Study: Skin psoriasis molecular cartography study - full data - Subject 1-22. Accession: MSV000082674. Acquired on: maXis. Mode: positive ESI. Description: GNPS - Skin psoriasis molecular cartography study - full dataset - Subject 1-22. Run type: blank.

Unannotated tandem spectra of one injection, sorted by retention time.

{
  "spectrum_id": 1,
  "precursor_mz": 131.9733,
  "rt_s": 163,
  "peakList": {"86.0958": 100, "87.0952": 56, "122.0134": 58}
}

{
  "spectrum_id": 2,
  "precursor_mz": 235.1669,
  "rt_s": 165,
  "peakList": {"86.0940": 100, "125.0300": 47, "145.0176": 58, "168.0487": 39, "206.1678": 45, "229.9920": 62}
}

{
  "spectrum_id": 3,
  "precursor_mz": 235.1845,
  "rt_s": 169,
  "peakList": {"86.0985": 22, "110.0705": 6, "146.0203": 8, "217.1077": 7, "229.9896": 4, "235.1810": 100}
}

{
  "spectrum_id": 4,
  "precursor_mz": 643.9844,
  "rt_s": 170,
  "peakList": {"432.9851": 23, "480.8249": 48, "498.8627": 20, "503.9437": 100, "622.4574": 62}
}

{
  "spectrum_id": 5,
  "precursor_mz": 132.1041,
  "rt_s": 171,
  "peakList": {"86.0942": 25, "87.0965": 8, "89.0470": 2, "104.0083": 8, "132.1006": 100}
}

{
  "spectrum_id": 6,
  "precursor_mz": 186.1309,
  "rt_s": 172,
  "peakList": {"95.0119": 13, "98.0610": 24, "145.1051": 30, "162.0069": 8, "163.1169": 54, "165.1209": 12, "179.9722": 11, "181.1171": 5, "181.1349": 14, "186.1329": 100}
}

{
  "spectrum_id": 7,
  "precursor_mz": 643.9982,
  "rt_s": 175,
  "peakList": {"123.0390": 100, "245.9226": 75, "250.9682": 85, "296.9818": 61, "359.4364": 31, "362.9962": 48, "382.9743": 69, "385.1158": 57, "437.4536": 49, "472.8858": 61, "530.8173": 43, "566.8411": 59, "603.2242": 92, "604.9155": 85, "627.3443": 43}
}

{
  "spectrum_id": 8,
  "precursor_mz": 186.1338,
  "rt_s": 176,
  "peakList": {"77.0055": 9, "115.0558": 8, "125.1298": 10, "127.0886": 7, "128.9397": 11, "163.1151": 100, "164.1138": 7, "168.0167": 16, "172.9927": 11, "181.0221": 10, "181.1241": 20, "181.9506": 19, "182.1214": 11}
}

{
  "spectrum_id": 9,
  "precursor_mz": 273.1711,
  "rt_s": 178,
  "peakList": {"90.0547": 100, "110.0655": 38, "134.0109": 65, "166.9892": 66, "182.9896": 48, "187.0730": 48, "239.1910": 68, "245.9479": 54, "257.1489": 68, "263.0813": 54}
}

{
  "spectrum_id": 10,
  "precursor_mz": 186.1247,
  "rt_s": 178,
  "peakList": {"87.9449": 17, "114.9694": 15, "125.0327": 31, "126.0254": 23, "145.1037": 40, "163.1148": 100, "177.1129": 4, "180.0234": 20, "181.1238": 55, "183.1304": 23}
}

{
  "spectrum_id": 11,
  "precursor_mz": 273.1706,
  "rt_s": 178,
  "peakList": {"131.0811": 11, "187.0044": 10, "191.1748": 8, "207.0528": 8, "233.1531": 7, "273.1666": 100}
}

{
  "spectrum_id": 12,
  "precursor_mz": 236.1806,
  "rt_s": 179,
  "peakList": {"86.0978": 76, "87.0956": 19, "125.0293": 64, "207.0490": 28, "213.9165": 13, "219.1320": 16, "230.9562": 22, "236.1839": 100}
}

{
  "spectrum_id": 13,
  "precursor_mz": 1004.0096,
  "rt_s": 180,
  "peakList": {"125.0303": 24, "301.1500": 11, "472.1719": 19, "556.4382": 5, "562.0067": 12, "599.3970": 6, "644.0354": 15, "694.6519": 9, "697.9854": 6, "784.9476": 11, "899.9804": 9, "917.5261": 16, "922.0038": 13, "943.9750": 100, "945.0097": 36}
}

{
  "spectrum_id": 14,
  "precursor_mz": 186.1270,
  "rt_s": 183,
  "peakList": {"123.0838": 12, "127.0922": 12, "140.0025": 5, "141.1076": 10, "145.1087": 16, "146.9599": 6, "163.1127": 100, "164.0995": 10, "165.0359": 13, "181.0130": 9, "181.1276": 24, "186.1299": 99}
}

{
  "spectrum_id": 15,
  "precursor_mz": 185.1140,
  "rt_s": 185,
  "peakList": {"125.0278": 12, "144.9901": 7, "147.8426": 4, "161.0931": 6, "163.1122": 60, "177.0167": 11, "181.1198": 21, "182.1283": 6, "185.1144": 100}
}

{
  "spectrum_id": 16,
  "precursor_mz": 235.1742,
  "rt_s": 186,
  "peakList": {"86.0982": 100, "125.0298": 16, "173.0217": 46, "175.0851": 39, "188.0036": 43, "189.0520": 50, "193.0834": 50, "231.9962": 12}
}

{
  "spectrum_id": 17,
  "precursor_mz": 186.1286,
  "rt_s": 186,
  "peakList": {"89.0378": 6, "99.0758": 12, "108.0532": 9, "111.0501": 10, "125.0585": 11, "145.1024": 11, "153.9505": 7, "158.1183": 15, "163.0033": 14, "163.1144": 100, "163.9553": 7, "164.1266": 7, "170.0150": 5, "181.1256": 35, "182.0159": 20, "186.1306": 56}
}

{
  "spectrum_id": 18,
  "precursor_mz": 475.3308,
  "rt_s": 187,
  "peakList": {"221.0191": 46, "271.9266": 70, "289.1382": 45, "412.8331": 100, "431.2543": 51, "442.1348": 33, "459.2194": 51}
}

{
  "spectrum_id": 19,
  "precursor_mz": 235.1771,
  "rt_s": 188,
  "peakList": {"86.0951": 15, "192.9444": 6, "201.0117": 5, "229.9900": 7, "230.0160": 6, "235.1800": 100}
}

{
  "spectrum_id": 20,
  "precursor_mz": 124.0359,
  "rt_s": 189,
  "peakList": {"113.9626": 10, "124.0381": 100}
}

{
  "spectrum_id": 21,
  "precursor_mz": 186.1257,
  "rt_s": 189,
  "peakList": {"89.0438": 16, "95.0175": 15, "127.0878": 11, "146.9611": 14, "161.1013": 23, "163.1114": 100, "164.1268": 22, "171.0950": 5, "180.0201": 18, "181.1257": 41, "182.1295": 19}
}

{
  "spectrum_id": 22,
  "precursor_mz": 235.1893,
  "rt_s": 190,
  "peakList": {"86.0957": 100, "125.0132": 23, "125.0306": 32, "136.0087": 17, "170.9450": 8, "171.1010": 15, "194.1133": 20, "199.0983": 17}
}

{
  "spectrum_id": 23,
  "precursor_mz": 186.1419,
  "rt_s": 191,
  "peakList": {"98.9864": 32, "127.0947": 20, "136.0959": 18, "145.1024": 10, "162.0038": 18, "163.0924": 17, "163.1153": 100, "164.1112": 18, "181.1264": 95, "182.1191": 20}
}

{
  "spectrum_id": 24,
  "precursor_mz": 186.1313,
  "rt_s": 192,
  "peakList": {"75.0272": 8, "77.0035": 6, "128.9538": 7, "139.9933": 6, "140.9600": 5, "145.1038": 27, "146.9631": 8, "163.1131": 100, "164.1243": 8, "181.0165": 8, "181.1209": 24, "181.9439": 7, "181.9742": 5, "186.1337": 26}
}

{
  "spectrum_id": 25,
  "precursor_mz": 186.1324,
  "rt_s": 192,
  "peakList": {"97.9902": 11, "98.9859": 11, "142.1066": 12, "145.1062": 11, "145.9288": 9, "161.0985": 9, "163.1138": 100, "177.0185": 7, "181.1221": 46, "182.1252": 8, "186.1292": 45}
}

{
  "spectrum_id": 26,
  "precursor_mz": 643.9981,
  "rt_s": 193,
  "peakList": {"163.0529": 41, "229.9196": 51, "236.9589": 100, "270.9701": 50, "331.0903": 36, "361.2108": 27, "384.8860": 41, "406.7860": 44, "445.1783": 43, "467.5287": 31, "467.7795": 20, "586.0349": 30, "625.1328": 91}
}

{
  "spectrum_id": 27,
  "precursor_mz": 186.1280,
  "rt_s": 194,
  "peakList": {"124.9321": 7, "125.9880": 11, "127.0955": 16, "144.9146": 6, "145.1093": 17, "145.9265": 6, "163.1130": 100, "164.1141": 7, "168.9897": 8, "177.0190": 14, "181.1239": 49, "182.1228": 7, "186.1302": 84}
}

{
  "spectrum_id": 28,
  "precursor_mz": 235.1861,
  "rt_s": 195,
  "peakList": {"86.0962": 100, "101.0586": 40, "179.0994": 18, "191.1202": 31, "212.9986": 32}
}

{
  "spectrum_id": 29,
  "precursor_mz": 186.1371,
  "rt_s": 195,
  "peakList": {"95.0299": 14, "99.0689": 11, "127.0917": 14, "145.1005": 18, "146.8347": 2, "163.1125": 100, "164.1141": 10, "179.9575": 8, "181.1225": 32, "181.9465": 15, "182.1233": 19}
}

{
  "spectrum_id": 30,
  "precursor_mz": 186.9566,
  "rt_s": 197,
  "peakList": {"75.0291": 11, "107.0524": 6, "114.9685": 7, "121.0660": 10, "127.0924": 9, "129.0921": 11, "141.0848": 8, "147.1062": 11, "163.0006": 9, "163.1140": 100, "163.9436": 10, "164.1165": 11, "165.1116": 8, "176.1795": 3, "177.0164": 5, "181.1240": 61, "182.1281": 20}
}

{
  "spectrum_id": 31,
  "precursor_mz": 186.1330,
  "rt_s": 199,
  "peakList": {"75.0222": 14, "99.0639": 13, "109.0657": 13, "127.0940": 29, "139.0943": 17, "145.1052": 14, "159.9669": 12, "161.9738": 13, "163.1136": 52, "165.1094": 14, "177.0218": 11, "181.1236": 51, "186.1298": 100}
}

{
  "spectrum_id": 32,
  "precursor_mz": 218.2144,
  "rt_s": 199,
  "peakList": {"177.0146": 7, "201.1107": 11, "201.1434": 12, "218.2110": 100}
}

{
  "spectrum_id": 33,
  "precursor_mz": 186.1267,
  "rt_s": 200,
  "peakList": {"79.0184": 20, "97.0453": 26, "127.0924": 21, "130.0338": 16, "135.0846": 47, "138.0546": 36, "142.0894": 26, "145.1080": 38, "148.9728": 25, "163.1121": 60, "164.1178": 30, "165.0036": 24, "165.1069": 19, "180.9489": 24, "181.1280": 100, "181.9431": 18}
}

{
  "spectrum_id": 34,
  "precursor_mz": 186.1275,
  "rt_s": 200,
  "peakList": {"97.0385": 6, "125.0299": 7, "145.0939": 4, "145.1114": 7, "163.1133": 100, "163.9346": 6, "164.1237": 10, "174.2144": 6, "177.0149": 7, "181.1283": 19, "181.9501": 3, "182.1268": 20, "183.1236": 9, "186.1309": 84}
}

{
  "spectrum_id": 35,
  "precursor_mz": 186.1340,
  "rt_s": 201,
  "peakList": {"107.0472": 5, "121.0721": 7, "125.0335": 4, "145.1010": 9, "163.1148": 100, "164.1198": 5, "181.0152": 4, "181.1255": 26, "181.9493": 2, "182.1258": 11}
}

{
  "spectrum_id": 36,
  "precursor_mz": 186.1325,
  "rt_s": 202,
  "peakList": {"77.0051": 8, "93.0682": 7, "107.0875": 6, "120.9784": 9, "127.0958": 5, "142.9655": 11, "145.1046": 32, "159.0062": 8, "162.1025": 5, "163.1148": 100, "164.1141": 10, "168.0062": 5, "177.0230": 9, "181.1241": 22, "181.9536": 8, "182.1227": 7, "186.1313": 72}
}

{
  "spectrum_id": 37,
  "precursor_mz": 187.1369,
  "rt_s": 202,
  "peakList": {"75.0305": 12, "79.0191": 8, "99.0598": 9, "111.0454": 8, "127.0926": 15, "145.9478": 7, "163.1143": 100, "164.1160": 9, "165.1100": 12, "181.1255": 44, "181.9457": 6, "182.1297": 8, "183.1231": 8, "187.1378": 15}
}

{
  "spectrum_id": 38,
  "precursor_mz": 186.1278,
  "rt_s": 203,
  "peakList": {"121.0616": 7, "125.0260": 5, "128.9498": 7, "141.0992": 14, "145.1075": 38, "153.0965": 8, "161.0978": 5, "163.1154": 100, "163.9396": 8, "164.1153": 31, "169.0885": 11, "180.1107": 11, "181.1223": 30, "181.9473": 3, "182.1269": 12, "186.1286": 44}
}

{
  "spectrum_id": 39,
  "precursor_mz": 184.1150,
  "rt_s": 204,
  "peakList": {"77.0035": 15, "85.0497": 14, "95.0176": 15, "97.9903": 8, "125.0765": 9, "143.0885": 12, "161.1014": 18, "162.9517": 3, "163.1127": 6, "165.0924": 13, "179.1118": 7, "181.1257": 16, "184.1147": 100}
}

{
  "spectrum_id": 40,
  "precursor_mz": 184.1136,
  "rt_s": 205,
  "peakList": {"95.0177": 17, "97.9704": 24, "111.1156": 7, "113.0303": 6, "113.9619": 6, "142.9643": 8, "143.0877": 15, "145.0921": 10, "147.0767": 5, "158.0100": 7, "159.9689": 10, "160.9933": 8, "161.0983": 33, "162.1064": 7, "163.1095": 13, "177.9748": 6, "179.1105": 32, "181.1223": 12, "184.1132": 100}
}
